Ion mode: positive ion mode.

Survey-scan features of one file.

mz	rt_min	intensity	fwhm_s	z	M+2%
174.096	2.33	8.0e1	5	-	-
129.039	2.33	6.5e1	7	-	-
177.056	2.33	6.1e1	10	-	-
101.044	2.33	5.2e1	5	-	-
271.078	2.33	5.1e1	6	-	-
444.048	2.33	5.1e1	5	-	-
131.013	2.33	4.9e1	6	-	-
262.994	2.33	4.1e1	6	-	-
147.052	2.33	1.5e2	3	-	-
206.068	2.33	1.1e2	4	-	-
174.098	2.33	1.0e2	7	-	-
520.008	2.33	8.0e1	4	-	-
371.125	2.33	4.3e1	3	-	-
217.156	2.33	4.2e1	3	-	-
165.063	2.33	4.1e1	3	-	-
209.049	2.34	7.6e1	5	-	-
180.067	2.35	4.3e1	4	-	-
193.004	2.36	1.5e2	4	-	-
186.004	2.36	1.1e2	4	-	-
321.096	2.36	8.7e1	4	-	-
195.000	2.36	6.8e1	4	-	-
164.072	2.36	6.5e1	4	-	-
189.995	2.37	5.7e1	4	-	-
139.990	2.38	7.7e1	14	-	-
140.953	2.38	5.5e1	14	-	-
297.088	2.40	6.2e1	8	-	-
186.973	2.41	1.2e2	6	-	-
182.965	2.41	5.8e1	16	-	-
247.129	2.41	4.2e1	4	-	-
142.992	2.43	5.0e1	4	-	-
523.986	2.44	9.2e1	9	-	-
538.984	2.44	5.7e1	8	-	-
535.973	2.45	3.9e1	4	-	-
383.088	2.47	3.9e1	7	-	-
131.051	2.49	1.4e2	4	1	-
630.156	2.49	9.2e1	3	-	-
149.061	2.49	7.5e1	3	-	-
423.031	2.49	5.5e1	5	-	-
103.056	2.49	5.3e1	3	-	-
399.087	2.49	5.0e1	7	-	-
